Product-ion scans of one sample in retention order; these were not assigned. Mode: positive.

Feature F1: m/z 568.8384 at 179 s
469.2482 [64] 468.2459 [233] 339.2034 [132] 231.1173 [112] 230.1141 [999] 226.1192 [173] 213.0875 [130] 133.0613 [56] 129.1028 [64] 70.0664 [73]

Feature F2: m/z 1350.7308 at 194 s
822.4429 [44] 821.4412 [104] 608.3119 [47] 607.3096 [129] 581.3651 [74] 551.2900 [50] 550.2886 [150] 532.3030 [60] 531.3007 [294] 530.2981 [999] 437.2038 [102] 409.2077 [34] 399.2029 [37] 385.2444 [103] 376.2229 [86] 302.1506 [83] 272.1614 [51] 230.1580 [84] 229.1553 [685] 215.1397 [95] 155.0819 [48]

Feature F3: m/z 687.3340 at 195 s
647.3030 [74] 619.2735 [31] 605.2571 [33] 601.2640 [32] 535.2232 [44] 534.2200 [168] 516.2097 [37] 441.2550 [50] 440.2514 [230] 343.1985 [53] 314.1495 [32] 309.1459 [59] 288.1200 [96] 230.1587 [126] 229.1553 [999] 217.0827 [211] 212.1035 [183] 189.0875 [44] 185.0926 [37] 184.1090 [33] 183.1493 [33] 167.0823 [63] 70.0664 [65]

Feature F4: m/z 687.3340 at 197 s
685.3664 [118] 647.3038 [67] 535.2230 [43] 534.2190 [167] 516.2090 [46] 441.2548 [49] 440.2512 [212] 343.1970 [48] 309.1450 [76] 288.1192 [82] 230.1581 [117] 229.1550 [999] 217.0825 [196] 213.1237 [68] 212.1034 [187] 189.0873 [34] 185.0926 [32] 184.1084 [35] 183.1493 [52] 167.0818 [71] 70.0667 [73]

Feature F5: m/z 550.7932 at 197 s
439.2934 [54] 399.2029 [86] 366.2230 [52] 365.2189 [245] 360.1927 [46] 338.2272 [73] 337.2245 [365] 326.2082 [200] 263.1403 [97] 252.1349 [120] 245.1288 [95] 240.1703 [47] 236.1459 [32] 235.1446 [156] 231.1165 [108] 230.1140 [999] 229.1550 [107] 217.1335 [154] 213.0876 [145] 211.1443 [65] 183.1497 [180] 155.0814 [157] 136.0761 [224] 133.0611 [44] 70.0662 [105]

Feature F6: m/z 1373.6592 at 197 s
1373.6593 [725] 1146.5156 [78] 1145.5132 [162] 1087.5530 [60] 1086.5382 [72] 936.4194 [139] 935.4194 [489] 934.4136 [946] 917.4094 [117] 916.4054 [221] 906.4145 [88] 822.3344 [101] 821.3311 [246] 790.4137 [82] 755.3981 [60] 706.3090 [55] 647.3006 [125] 619.2749 [78] 588.3104 [58] 553.3347 [138] 534.2188 [206] 516.2120 [56] 441.2569 [205] 440.2507 [999] 341.1855 [84] 326.2071 [92] 229.1551 [413] 212.1029 [140]

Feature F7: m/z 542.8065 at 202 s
527.2825 [70] 509.2729 [49] 496.3162 [45] 397.2455 [74] 395.2638 [81] 361.1950 [254] 360.1923 [999] 331.1608 [159] 326.2054 [49] 298.1762 [109] 297.1988 [58] 296.1964 [289] 282.0884 [127] 280.1658 [63] 264.1426 [150] 263.1393 [912] 254.0927 [161] 231.1139 [49] 230.1148 [242] 229.1549 [191] 202.1184 [44] 199.1107 [47] 197.1286 [248] 195.1124 [67] 169.1335 [130] 120.0816 [43] 119.0824 [76] 70.0662 [146]

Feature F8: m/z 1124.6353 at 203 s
1124.6346 [713] 928.5026 [146] 927.5007 [493] 926.4979 [999] 827.4288 [55] 783.4678 [57] 782.4637 [230] 781.4597 [493] 682.3915 [56] 654.4048 [36] 653.4023 [83] 585.3275 [38] 584.3267 [127] 583.3234 [365] 574.3573 [67] 555.3307 [37] 552.3758 [42] 472.2908 [40] 472.2402 [92] 456.2678 [32] 455.2642 [107] 454.2289 [42] 344.1820 [92] 342.1811 [84]

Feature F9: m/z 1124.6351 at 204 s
1124.6359 [687] 928.5033 [144] 927.5009 [504] 926.4981 [999] 881.5312 [38] 880.5266 [87] 829.4403 [39] 828.4337 [80] 827.4291 [177] 783.4664 [58] 782.4650 [236] 781.4607 [485] 682.3934 [66] 654.4038 [49] 653.4023 [81] 585.3278 [43] 584.3264 [149] 583.3241 [461] 555.3305 [46] 552.3759 [36] 486.2700 [35] 472.2905 [48] 472.2407 [97] 456.2700 [35] 455.2653 [145] 454.2295 [43] 344.1822 [106] 342.1818 [106]

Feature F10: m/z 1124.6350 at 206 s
1124.6364 [580] 928.5031 [148] 927.5000 [471] 926.4987 [999] 880.5282 [66] 829.4456 [44] 828.4318 [101] 827.4310 [171] 783.4669 [65] 782.4634 [256] 781.4617 [490] 682.3933 [79] 654.4070 [41] 653.4020 [90] 585.3266 [45] 584.3276 [147] 583.3253 [423] 555.3314 [50] 486.2704 [41] 472.2924 [45] 472.2400 [102] 456.2661 [40] 455.2649 [134] 454.2317 [46] 427.2682 [41] 344.1820 [118] 342.1822 [107] 229.1557 [67]

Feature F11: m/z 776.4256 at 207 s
726.4231 [108] 725.4199 [252] 708.4089 [72] 707.4080 [140] 682.3927 [35] 627.3547 [38] 626.3516 [111] 608.3414 [50] 584.3277 [119] 583.3251 [360] 555.3292 [41] 527.2818 [39] 496.3139 [56] 472.2923 [46] 455.2658 [84] 430.2307 [48] 397.2445 [49] 395.2664 [80] 355.1616 [46] 342.1817 [70] 331.1625 [115] 298.1770 [34] 296.1980 [107] 246.1174 [124] 245.1141 [999] 230.1137 [151] 197.1289 [69] 148.0605 [36]

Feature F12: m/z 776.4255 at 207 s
726.4225 [108] 725.4195 [259] 708.4077 [65] 707.4075 [134] 682.3950 [37] 626.3511 [97] 608.3385 [41] 584.3277 [116] 583.3241 [339] 555.3289 [41] 527.2834 [47] 496.3116 [55] 472.2917 [37] 456.2703 [44] 455.2655 [105] 430.2284 [44] 397.2437 [51] 395.2657 [96] 355.1619 [62] 342.1816 [68] 331.1620 [120] 296.1968 [111] 246.1173 [124] 245.1138 [999] 230.1140 [156] 229.1547 [41] 197.1285 [63] 169.1340 [42]

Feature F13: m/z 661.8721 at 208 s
593.3628 [39] 584.3272 [73] 583.3246 [199] 555.3287 [32] 497.3182 [55] 496.3131 [181] 472.2899 [39] 468.3168 [37] 455.2657 [96] 427.2696 [33] 398.2461 [42] 397.2449 [161] 369.2529 [34] 355.1596 [44] 342.1805 [92] 298.1769 [92] 297.1889 [40] 296.1977 [47] 246.1171 [97] 245.1137 [999] 229.1564 [49] 209.0919 [33] 197.1289 [35] 148.0613 [34] 86.0971 [44] 70.0662 [48]

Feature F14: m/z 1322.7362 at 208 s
1322.7351 [548] 1079.6339 [82] 1078.6241 [147] 951.5702 [41] 950.5692 [97] 927.4991 [32] 926.4944 [87] 837.4927 [31] 829.4352 [124] 828.4325 [413] 827.4296 [999] 682.3937 [33] 593.3664 [60] 584.3268 [61] 583.3222 [185] 497.3136 [52] 496.3122 [216] 468.3238 [36] 455.2649 [63] 398.2482 [37] 397.2426 [185] 360.1909 [47] 344.1837 [32] 342.1792 [39] 298.1786 [77] 296.1934 [37] 229.1560 [86]

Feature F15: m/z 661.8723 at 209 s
584.3266 [60] 583.3237 [202] 497.3169 [41] 496.3127 [146] 455.2645 [92] 398.2460 [36] 397.2449 [145] 361.1979 [35] 360.1891 [41] 345.7149 [46] 344.1820 [68] 342.1826 [80] 326.2096 [53] 298.1768 [78] 297.1913 [40] 296.1974 [52] 247.1165 [34] 246.1148 [72] 245.1134 [999] 244.1283 [67] 230.1154 [41] 229.1551 [109] 217.1324 [45] 197.1280 [57] 169.1329 [36] 120.0819 [43] 86.0979 [54] 70.0663 [73]

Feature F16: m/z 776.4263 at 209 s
774.4415 [114] 726.4234 [94] 725.4199 [266] 708.4132 [75] 707.4095 [81] 626.3587 [86] 584.3283 [100] 583.3226 [287] 457.2644 [72] 455.2661 [135] 397.2431 [59] 395.2697 [60] 360.1941 [58] 358.2013 [84] 344.1822 [64] 342.1812 [73] 331.1619 [108] 326.2088 [214] 296.1977 [132] 246.1162 [116] 245.1136 [999] 244.1306 [127] 230.1146 [198] 229.1542 [333] 227.1028 [67] 211.1430 [101] 183.1490 [68] 70.0659 [89]

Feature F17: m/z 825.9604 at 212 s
727.4254 [59] 726.4226 [241] 725.4197 [602] 708.4075 [129] 707.4089 [262] 627.3539 [70] 626.3511 [197] 608.3406 [87] 584.3275 [150] 583.3240 [420] 527.2827 [63] 496.3133 [86] 472.2405 [59] 455.2657 [96] 430.2295 [66] 397.2457 [72] 395.2658 [122] 345.1852 [176] 344.1822 [999] 342.1817 [60] 331.1620 [154] 296.1974 [149] 247.1296 [57] 230.1143 [167] 229.1185 [74] 227.1031 [268] 199.1082 [97] 197.1287 [67]

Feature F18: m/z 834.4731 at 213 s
727.4243 [50] 726.4235 [210] 725.4200 [519] 708.4095 [104] 707.4095 [230] 627.3555 [74] 626.3517 [165] 608.3417 [72] 584.3272 [116] 583.3239 [325] 527.2836 [65] 496.3135 [82] 472.2407 [55] 455.2653 [80] 430.2305 [46] 397.2445 [70] 395.2663 [128] 345.1862 [169] 344.1822 [999] 331.1616 [203] 298.1774 [45] 296.1978 [142] 247.1291 [48] 230.1141 [257] 229.1187 [63] 227.1031 [227] 199.1082 [86] 197.1288 [72]

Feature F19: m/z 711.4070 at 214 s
593.3669 [45] 584.3273 [109] 583.3246 [308] 555.3320 [47] 497.3169 [80] 496.3133 [275] 472.2922 [46] 468.3192 [42] 455.2657 [117] 454.2292 [46] 398.2488 [48] 397.2452 [240] 369.2501 [41] 345.7142 [44] 345.1850 [165] 344.1826 [999] 342.1820 [86] 326.1719 [57] 298.1768 [138] 297.1891 [49] 296.1970 [52] 247.1296 [80] 229.1189 [125] 227.1033 [390] 199.1084 [209] 197.1290 [41] 86.0974 [52] 70.0667 [44]

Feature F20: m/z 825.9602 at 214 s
727.4224 [55] 726.4220 [215] 725.4208 [548] 708.4068 [112] 707.4088 [236] 627.3540 [57] 626.3509 [176] 608.3402 [76] 584.3278 [160] 583.3244 [397] 527.2821 [56] 496.3138 [93] 472.2411 [57] 455.2645 [102] 430.2312 [63] 397.2449 [75] 395.2662 [122] 345.1854 [175] 344.1825 [999] 342.1818 [58] 331.1615 [144] 296.1971 [142] 247.1304 [60] 230.1141 [162] 229.1188 [77] 227.1035 [283] 199.1084 [120] 197.1290 [75]

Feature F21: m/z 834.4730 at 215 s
737.4225 [101] 726.4227 [125] 725.4189 [285] 708.4065 [76] 707.4098 [143] 638.3514 [108] 626.3522 [128] 608.3412 [52] 584.3243 [127] 583.3248 [367] 527.2863 [45] 496.3134 [62] 472.2416 [58] 455.2662 [86] 397.2452 [56] 395.2666 [145] 345.1855 [167] 344.1821 [999] 343.1616 [62] 331.1613 [118] 296.1973 [166] 230.1140 [175] 229.1539 [50] 229.1191 [72] 227.1032 [254] 199.1087 [87] 197.1284 [75] 169.1333 [58]

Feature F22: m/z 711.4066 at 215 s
584.3273 [120] 583.3232 [317] 555.3265 [49] 497.3153 [74] 496.3131 [255] 478.3019 [50] 472.2902 [55] 455.2652 [105] 454.2307 [51] 427.2713 [49] 398.2460 [61] 397.2451 [246] 345.7147 [58] 345.1833 [153] 344.1823 [999] 342.1806 [88] 326.1730 [57] 298.1779 [160] 297.1888 [59] 296.1981 [68] 247.1299 [77] 229.1556 [59] 229.1186 [157] 228.1061 [60] 227.1032 [403] 199.1080 [242] 197.1293 [50] 70.0659 [54]

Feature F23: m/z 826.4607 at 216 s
726.4225 [208] 725.4183 [474] 708.4069 [103] 707.4090 [237] 627.3541 [58] 626.3507 [170] 608.3403 [72] 584.3248 [158] 583.3232 [458] 555.3300 [56] 527.2832 [55] 496.3132 [68] 472.2376 [59] 455.2639 [111] 397.2441 [93] 395.2648 [110] 345.1853 [186] 344.1818 [999] 342.1821 [56] 331.1617 [152] 296.1974 [174] 247.1292 [61] 230.1151 [201] 229.1552 [64] 229.1187 [87] 227.1038 [277] 199.1085 [97] 197.1281 [81]

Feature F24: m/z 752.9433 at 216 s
751.4380 [65] 638.3519 [37] 362.1996 [38] 361.1957 [238] 360.1921 [999] 264.1423 [48] 263.1394 [298] 229.1550 [40]

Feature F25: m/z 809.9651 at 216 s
638.3558 [52] 459.2622 [33] 361.1946 [193] 360.1924 [999] 344.1838 [35] 264.1427 [56] 263.1394 [249] 245.1159 [32] 229.1539 [34] 200.1401 [43]

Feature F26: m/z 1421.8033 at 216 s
1421.8036 [579] 1079.6321 [84] 1078.6257 [156] 1026.5717 [42] 1025.5588 [74] 951.5768 [41] 950.5714 [78] 928.5040 [118] 927.5003 [486] 926.4987 [999] 837.4817 [47] 827.4340 [97] 682.3884 [69] 593.3684 [46] 584.3257 [102] 583.3223 [340] 496.3145 [227] 478.3022 [55] 455.2641 [84] 454.2235 [54] 440.2542 [41] 397.2491 [107] 360.1932 [100] 344.1836 [203] 342.1883 [41] 298.1709 [44] 229.1546 [86] 204.0878 [47]

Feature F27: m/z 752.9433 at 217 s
751.4340 [55] 638.3496 [32] 362.2002 [32] 361.1951 [207] 360.1926 [999] 264.1429 [52] 263.1393 [334] 229.1552 [38]

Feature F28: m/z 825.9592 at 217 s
726.4199 [152] 725.4211 [418] 708.4067 [109] 707.4073 [211] 627.3507 [76] 626.3510 [160] 584.3280 [167] 583.3243 [425] 496.3152 [109] 455.2667 [117] 397.2447 [66] 395.2667 [110] 360.1894 [62] 345.1848 [160] 344.1822 [999] 342.1826 [68] 331.1608 [139] 326.2076 [85] 326.1715 [69] 296.1974 [152] 245.1150 [67] 244.1283 [66] 230.1142 [212] 229.1550 [105] 229.1190 [71] 227.1027 [282] 199.1063 [82] 197.1280 [91]

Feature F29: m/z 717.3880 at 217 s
682.3913 [70] 608.3503 [48] 607.3464 [146] 584.3268 [175] 583.3236 [503] 555.3275 [61] 509.2794 [131] 508.2768 [487] 486.2708 [65] 480.2821 [150] 472.2920 [83] 456.2715 [50] 455.2645 [175] 427.2727 [54] 410.2118 [116] 409.2086 [572] 382.2179 [59] 381.2131 [243] 344.1842 [64] 342.1829 [130] 310.1396 [172] 296.1971 [57] 246.1173 [138] 245.1139 [999] 229.1548 [79] 197.1286 [65] 169.1342 [176] 70.0663 [61]

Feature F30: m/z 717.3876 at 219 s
607.3442 [142] 584.3265 [189] 583.3244 [548] 555.3300 [96] 509.2815 [163] 508.2780 [428] 486.2701 [78] 480.2833 [135] 472.2883 [58] 455.2672 [183] 427.2680 [59] 410.2103 [147] 409.2081 [554] 381.2138 [242] 358.2069 [72] 355.1626 [58] 344.1852 [133] 342.1814 [121] 310.1404 [206] 296.1971 [90] 246.1165 [95] 245.1140 [999] 244.1286 [91] 229.1549 [161] 227.1028 [81] 197.1285 [84] 169.1334 [222] 70.0665 [81]

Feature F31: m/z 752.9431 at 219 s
751.4361 [45] 638.3510 [31] 361.1964 [184] 360.1922 [999] 344.1834 [40] 264.1422 [40] 263.1395 [330] 229.1556 [82] 211.1434 [51] 183.1500 [47]

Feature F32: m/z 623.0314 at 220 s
623.0327 [999] 558.0175 [300] 541.0089 [94] 540.0057 [792] 478.9893 [37] 477.9889 [345] 475.9937 [171] 457.9856 [49] 455.9873 [132] 415.9722 [105] 413.9757 [102] 393.9708 [192] 353.9546 [40] 351.9635 [52] 331.9540 [92] 289.9424 [46] 287.9468 [36] 229.1538 [37]

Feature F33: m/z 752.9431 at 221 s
751.4357 [48] 638.3547 [39] 620.3419 [30] 583.3194 [37] 537.3087 [31] 455.3289 [52] 362.2003 [39] 361.1948 [194] 360.1919 [999] 344.1819 [116] 326.2089 [63] 324.2299 [31] 264.1429 [65] 263.1392 [293] 255.1103 [33] 245.1221 [64] 244.1275 [49] 229.1557 [234] 227.1043 [49] 211.1423 [94] 197.1292 [36] 195.1146 [37] 186.0868 [36] 183.1501 [60] 126.0551 [50] 116.0735 [31] 70.0671 [58]

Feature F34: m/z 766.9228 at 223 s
682.3925 [98] 608.3493 [121] 607.3459 [350] 584.3278 [284] 583.3242 [781] 555.3303 [102] 509.2799 [280] 508.2770 [999] 480.2828 [270] 472.2923 [105] 456.2681 [69] 455.2663 [214] 410.2119 [225] 409.2087 [938] 382.2170 [96] 381.2133 [413] 345.1850 [152] 344.1825 [962] 342.1824 [140] 310.1403 [249] 296.1975 [97] 292.1300 [87] 268.2027 [79] 229.1187 [90] 227.1030 [324] 199.1082 [111] 197.1290 [79] 169.1341 [251]

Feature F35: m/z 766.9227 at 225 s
682.3930 [92] 608.3479 [115] 607.3452 [341] 584.3271 [273] 583.3239 [731] 555.3290 [77] 509.2784 [252] 508.2767 [904] 486.2733 [72] 480.2823 [230] 472.2926 [87] 455.2644 [225] 427.2715 [70] 410.2118 [197] 409.2083 [960] 382.2149 [85] 381.2138 [460] 345.1847 [169] 344.1823 [999] 342.1816 [150] 310.1396 [252] 296.1961 [95] 292.1298 [78] 229.1172 [110] 227.1035 [343] 199.1085 [135] 197.1290 [107] 169.1340 [283]

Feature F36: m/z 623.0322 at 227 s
623.0327 [999] 559.0188 [36] 558.0154 [285] 541.0084 [84] 540.0058 [847] 478.9914 [47] 477.9891 [305] 475.9941 [193] 457.9802 [43] 455.9877 [177] 415.9715 [123] 413.9774 [92] 393.9697 [178] 353.9551 [45] 351.9587 [70] 331.9538 [95] 329.9596 [37] 269.9355 [37] 229.1546 [79]

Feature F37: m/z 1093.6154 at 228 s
1032.6117 [52] 1026.5538 [37] 1025.5566 [45] 977.5851 [45] 928.5053 [116] 927.4998 [191] 926.5014 [423] 810.4337 [35] 683.3989 [42] 638.3470 [47] 585.3256 [33] 584.3247 [85] 583.3243 [234] 473.2750 [169] 472.2455 [73] 455.2626 [36] 441.2510 [37] 360.1918 [67] 345.1839 [151] 344.1820 [999] 342.1859 [57] 326.2072 [47] 326.1742 [43] 245.1156 [34] 230.1178 [34] 229.1557 [52] 229.1189 [36] 227.1048 [135]

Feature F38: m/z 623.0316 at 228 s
623.0312 [999] 558.0153 [261] 541.0062 [98] 540.0066 [769] 478.9863 [43] 477.9895 [300] 475.9944 [173] 455.9873 [149] 415.9731 [138] 413.9773 [125] 395.9688 [41] 393.9701 [177] 353.9570 [41] 351.9594 [62] 331.9538 [93] 290.9275 [37] 289.9437 [56] 269.9377 [38] 229.1553 [60]

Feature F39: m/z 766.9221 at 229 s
608.3445 [105] 607.3427 [222] 584.3323 [250] 583.3212 [579] 509.2816 [348] 508.2771 [741] 481.2895 [134] 480.2831 [161] 455.2632 [156] 410.2119 [325] 409.2077 [866] 382.2196 [120] 381.2148 [360] 360.1949 [127] 345.1868 [104] 344.1816 [999] 326.2066 [204] 310.1391 [190] 296.1949 [126] 292.1284 [108] 245.1200 [101] 229.1549 [345] 227.1037 [386] 211.1427 [131] 199.1088 [150] 197.1284 [99] 183.1497 [114] 169.1320 [136]

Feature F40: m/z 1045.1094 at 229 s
1025.5605 [40] 928.4975 [72] 927.4968 [128] 926.5015 [326] 827.4211 [50] 638.3351 [37] 585.3250 [63] 584.3188 [92] 583.3265 [274] 472.2339 [73] 439.3047 [43] 360.1929 [43] 358.1933 [50] 346.1860 [60] 345.1835 [80] 344.1811 [999] 342.1770 [53] 326.2059 [52] 263.1490 [37] 247.1275 [88] 245.1138 [214] 244.1297 [42] 230.1578 [58] 229.1550 [90] 227.1029 [109] 211.1440 [49] 199.1074 [87]

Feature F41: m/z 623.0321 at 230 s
623.0315 [999] 559.0200 [33] 558.0166 [269] 541.0068 [78] 540.0059 [846] 477.9890 [296] 475.9930 [151] 457.9830 [42] 455.9857 [152] 415.9716 [127] 413.9759 [118] 395.9654 [40] 393.9699 [148] 373.9635 [36] 353.9537 [39] 351.9615 [85] 331.9539 [81] 291.9373 [36] 289.9437 [43] 287.9485 [37] 273.1345 [48] 229.1553 [56] 211.1436 [34] 125.9924 [40]

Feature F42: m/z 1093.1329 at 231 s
1033.6271 [48] 1032.6008 [34] 1025.5701 [42] 928.4698 [40] 927.5038 [175] 926.4991 [372] 926.4260 [33] 638.3498 [36] 584.3300 [71] 583.3221 [255] 472.2930 [43] 472.2400 [50] 457.2660 [52] 455.2677 [69] 454.2345 [94] 439.2953 [59] 427.2622 [34] 346.1930 [33] 345.1859 [232] 344.1817 [999] 342.1816 [34] 326.2048 [107] 326.1687 [35] 247.1328 [43] 245.1107 [52] 244.1263 [37] 229.1524 [63] 227.1050 [132]

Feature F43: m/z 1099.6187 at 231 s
1085.5648 [51] 1084.5449 [111] 1083.5427 [246] 1082.5774 [60] 927.4977 [222] 926.4974 [444] 877.4768 [43] 638.3541 [48] 609.3253 [43] 594.3263 [132] 584.3251 [85] 583.3284 [260] 473.3170 [42] 472.2899 [88] 472.2401 [177] 457.2749 [54] 454.2307 [58] 439.2962 [70] 376.1909 [40] 365.2182 [45] 360.1946 [47] 345.1842 [108] 344.1823 [999] 337.2249 [42] 245.1165 [45] 229.1582 [70] 227.1038 [140] 199.1130 [76]

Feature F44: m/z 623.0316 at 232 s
623.0319 [999] 559.0210 [37] 558.0164 [305] 541.0102 [76] 540.0065 [798] 478.9888 [35] 477.9901 [287] 475.9938 [169] 457.9887 [38] 455.9881 [118] 415.9715 [110] 413.9770 [93] 393.9711 [158] 353.9598 [36] 351.9601 [58] 331.9533 [81] 326.2066 [32] 301.1288 [42] 289.9437 [62] 273.1364 [69] 229.1559 [52] 183.1495 [43]

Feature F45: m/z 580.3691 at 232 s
352.2254 [41] 302.1536 [50] 240.1491 [64] 239.1394 [999] 230.1607 [185] 229.1546 [931] 211.1451 [167] 193.0978 [49] 183.1511 [56] 70.0660 [156]

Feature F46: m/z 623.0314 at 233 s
623.0319 [999] 558.0150 [274] 541.0063 [90] 540.0055 [815] 478.9853 [41] 477.9887 [345] 475.9930 [165] 457.9839 [51] 455.9873 [131] 415.9724 [112] 413.9783 [116] 393.9719 [146] 373.9630 [37] 353.9561 [35] 351.9595 [75] 331.9540 [89] 329.9581 [39] 289.9430 [48] 287.9481 [43] 282.1460 [44] 269.9386 [37] 229.1558 [118]

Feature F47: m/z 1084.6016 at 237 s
1034.6140 [60] 1033.6130 [84] 1032.6000 [135] 1026.5646 [64] 977.5996 [68] 928.4986 [67] 927.5018 [202] 926.5023 [315] 848.4565 [83] 682.4019 [75] 639.3473 [56] 638.3539 [140] 594.3239 [68] 585.3271 [87] 584.3313 [94] 583.3206 [484] 550.3154 [56] 537.3094 [57] 472.2368 [55] 440.2620 [56] 409.2411 [137] 360.1960 [74] 346.1890 [75] 345.1840 [150] 344.1796 [999] 326.1715 [74] 227.1020 [149] 70.0663 [75]

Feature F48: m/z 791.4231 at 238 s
791.4267 [59] 739.3649 [38] 564.2795 [56] 563.2643 [132] 535.2794 [45] 451.1945 [42] 450.1899 [81] 439.2924 [111] 360.1880 [77] 354.1360 [142] 353.1350 [523] 326.1454 [83] 325.1402 [536] 230.1572 [58] 229.1556 [999] 211.1455 [44] 183.1495 [204]

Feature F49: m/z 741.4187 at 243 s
606.3265 [71] 494.2476 [89] 493.2419 [223] 465.2497 [84] 441.3105 [36] 381.1656 [250] 380.1616 [921] 285.1140 [31] 284.1117 [171] 283.1072 [999] 256.1165 [66] 255.1132 [521] 231.1715 [73] 229.1554 [32] 227.1172 [130] 211.1442 [59] 86.0982 [38]

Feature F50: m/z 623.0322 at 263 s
623.0325 [999] 559.0173 [59] 558.0161 [303] 541.0095 [124] 540.0061 [910] 478.9879 [38] 477.9887 [362] 475.9926 [224] 457.9824 [51] 455.9872 [162] 415.9722 [117] 413.9776 [143] 395.9680 [37] 393.9712 [206] 353.9583 [64] 351.9599 [80] 331.9545 [92] 329.9595 [46] 291.9385 [37] 289.9449 [77] 287.9461 [43] 269.9364 [40] 245.9384 [51]

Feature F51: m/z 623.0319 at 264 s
623.0309 [999] 559.0157 [41] 558.0156 [255] 541.0099 [98] 540.0059 [820] 478.9868 [33] 477.9887 [319] 475.9921 [219] 457.9843 [49] 455.9850 [106] 415.9722 [109] 413.9781 [96] 393.9705 [171] 351.9583 [64] 331.9543 [86] 291.9362 [33] 290.9264 [36] 289.9445 [44] 287.9471 [34]

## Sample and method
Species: Escherichia coli
Mass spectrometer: impact HD
Genotype: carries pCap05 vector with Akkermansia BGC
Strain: BL21
Extract: methanol-water (4:1)
Title: Akkermansia muciniphila BGC cloned vector
Accession: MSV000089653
